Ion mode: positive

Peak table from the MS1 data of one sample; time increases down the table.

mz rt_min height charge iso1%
711.637 17.50 2.6e1 - -
659.617 17.51 5.1e1 - -
482.468 17.51 4.1e1 - -
492.452 17.51 3.8e1 - -
514.528 17.51 3.6e1 - -
707.722 17.51 2.8e1 - -
505.447 17.51 2.6e1 - -
619.581 17.52 6.7e1 - -
555.572 17.52 5.2e1 - -
573.511 17.52 5.0e1 - -
570.591 17.52 4.7e1 - -
493.452 17.52 2.8e1 - -
186.146 17.52 1.9e1 - -
182.190 17.52 1.6e1 - -
242.926 17.52 1.5e1 - -
634.882 17.53 6.8e1 - -
569.582 17.53 5.2e1 - -
528.541 17.53 4.6e1 - -
673.629 17.53 4.3e1 - -
527.538 17.53 3.9e1 - -
511.502 17.53 3.6e1 - -
685.638 17.53 3.4e1 - -
733.724 17.53 2.6e1 - -
476.421 17.53 2.3e1 - -
742.486 17.53 2.2e1 - -
625.521 17.53 2.1e1 - -
757.730 17.53 1.5e1 - -
561.506 17.54 5.9e1 - -
508.487 17.54 5.5e1 - -
677.659 17.54 4.7e1 - -
730.702 17.54 4.5e1 - -
544.477 17.54 4.3e1 - -
742.708 17.54 3.4e1 - -
683.615 17.54 3.0e1 - -
438.404 17.54 2.1e1 - -
407.328 17.54 2.1e1 - -
714.674 17.55 6.6e1 - -
700.667 17.55 6.4e1 - -
718.697 17.55 6.4e1 - -
586.532 17.55 6.0e1 - -
694.696 17.55 6.0e1 - -
661.644 17.55 6.0e1 - -
525.510 17.55 4.4e1 - -
796.765 17.55 1.9e1 - -
102.090 17.55 1.8e1 - -
170.090 17.55 1.8e1 - -
535.497 17.56 5.0e1 - -
494.467 17.56 4.4e1 - -
712.663 17.56 4.3e1 - -
571.481 17.56 3.2e1 - -
497.488 17.56 2.8e1 - -
877.823 17.56 2.7e1 - -
513.521 17.56 2.3e1 - -
149.931 17.56 2.1e1 - -
692.686 17.56 6.6e1 - -
615.566 17.56 5.3e1 - -
406.327 17.56 4.4e1 - -
523.493 17.56 4.4e1 - -
547.501 17.56 4.1e1 - -
381.328 17.56 1.8e1 - -
726.684 17.57 3.4e1 - -
611.523 17.57 3.3e1 - -
147.935 17.57 1.7e1 - -
549.509 17.58 5.8e1 - -
573.505 17.58 4.9e1 - -
802.779 17.58 4.4e1 - -
506.475 17.58 4.2e1 - -
768.716 17.58 1.9e1 - -
530.469 17.59 3.1e1 - -
666.815 17.60 3.8e1 - -
617.580 17.61 5.0e1 - -
686.430 17.61 3.6e1 - -
100.111 17.61 3.3e1 - -
186.150 17.61 3.1e1 - -
583.885 17.61 1.7e1 - -
561.497 17.61 4.4e1 - -
655.591 17.61 3.3e1 - -
146.982 17.62 6.4e1 - -
543.469 17.62 2.7e1 - -
414.280 17.62 1.4e1 - -
661.645 17.63 4.9e1 - -
714.693 17.63 3.8e1 - -
666.805 17.64 4.4e1 - -
639.524 17.64 2.1e1 - -
1059.778 17.64 1.8e1 - -
515.880 17.64 1.5e1 - -
1246.779 17.65 5.7e1 - -
691.676 17.65 4.7e1 - -
421.327 17.65 4.1e1 - -
1006.753 17.65 3.9e1 - -
558.492 17.65 3.4e1 - -
1178.778 17.66 7.0e1 - -
469.927 17.66 6.5e1 - -
656.607 17.66 5.8e1 - -
520.493 17.66 5.3e1 - -
1382.732 17.66 4.5e1 - -
703.854 17.66 3.6e1 - -
1149.797 17.66 2.7e1 - -
706.700 17.67 5.9e1 - -
1314.758 17.67 4.7e1 - -
945.840 17.67 3.8e1 - -
597.491 17.67 2.7e1 - -
699.660 17.67 2.3e1 - -
1722.659 17.67 2.3e1 - -
1144.752 17.67 2.2e1 - -
1414.681 17.67 2.1e1 - -
1279.713 17.67 1.4e1 - -
565.553 17.67 6.5e1 - -
741.879 17.67 6.0e1 - -
938.754 17.67 5.5e1 - -
518.470 17.67 3.1e1 - -
727.683 17.67 3.1e1 - -
687.662 17.67 2.9e1 - -
1450.734 17.67 2.9e1 - -
955.753 17.67 1.3e1 - -
534.498 17.68 6.6e1 - -
539.530 17.68 5.7e1 - -
684.626 17.68 5.0e1 - -
877.841 17.68 3.7e1 - -
839.846 17.68 3.6e1 - -
498.491 17.68 3.5e1 - -
482.471 17.68 3.0e1 - -
717.699 17.68 2.8e1 - -
745.725 17.68 2.7e1 - -
650.848 17.68 2.4e1 - -
1346.666 17.68 2.4e1 - -
446.892 17.68 2.4e1 - -
651.543 17.68 2.1e1 - -
991.810 17.68 1.9e1 - -
1482.657 17.68 1.8e1 - -
734.788 17.69 6.0e1 - -
551.533 17.69 6.0e1 - -
802.789 17.69 5.8e1 - -
537.912 17.69 5.6e1 - -
572.517 17.69 4.9e1 - -
615.552 17.69 4.8e1 - -
1142.728 17.69 3.2e1 - -
686.443 17.69 2.3e1 - -
326.879 17.69 2.2e1 - -
740.678 17.69 2.2e1 - -
750.763 17.69 2.0e1 - -
672.862 17.69 2.0e1 - -
515.427 17.69 1.9e1 - -
563.521 17.70 5.0e1 - -
585.511 17.70 3.1e1 - -
1217.792 17.70 2.4e1 - -
975.804 17.70 2.3e1 - -
294.942 17.70 2.2e1 - -
600.537 17.71 6.5e1 - -
560.520 17.71 6.5e1 - -
716.696 17.71 5.0e1 - -
537.904 17.71 3.9e1 - -
557.482 17.71 3.9e1 - -
712.676 17.71 3.7e1 1 58
763.518 17.71 2.0e1 - -
784.744 17.71 1.6e1 - -
589.549 17.72 6.0e1 - -
938.766 17.72 4.5e1 - -
242.925 17.72 4.2e1 - -
532.485 17.72 4.2e1 - -
514.881 17.72 1.9e1 - -
1347.700 17.72 1.1e1 - -
645.601 17.72 6.7e1 - -
692.699 17.72 6.4e1 - -
649.636 17.72 5.7e1 - -
643.581 17.72 5.6e1 - -
611.627 17.72 5.3e1 - -
657.601 17.72 4.8e1 - -
730.710 17.72 4.5e1 - -
528.545 17.72 3.3e1 - -
685.443 17.72 3.0e1 - -
478.433 17.72 2.9e1 - -
725.634 17.72 2.7e1 - -
497.479 17.72 2.2e1 - -
1042.798 17.73 6.2e1 - -
563.533 17.73 6.0e1 - -
600.548 17.73 5.4e1 - -
569.571 17.73 4.9e1 - -
506.472 17.73 4.6e1 - -
671.620 17.73 3.7e1 - -
509.487 17.73 3.5e1 - -
482.458 17.73 3.5e1 - -
466.433 17.73 2.7e1 - -
505.439 17.73 2.5e1 - -
569.468 17.73 2.2e1 - -
684.635 17.74 5.5e1 - -
673.632 17.74 5.2e1 - -
537.513 17.74 4.9e1 - -
669.621 17.74 4.1e1 - -
742.697 17.74 2.9e1 - -
493.442 17.74 2.5e1 - -
654.695 17.74 2.3e1 - -
876.804 17.74 1.4e1 - -
589.540 17.75 7.1e1 - -
575.529 17.75 6.3e1 - -
541.547 17.75 4.5e1 - -
544.485 17.75 4.5e1 - -
668.605 17.75 4.3e1 - -
507.455 17.75 3.2e1 - -
530.465 17.75 2.9e1 - -
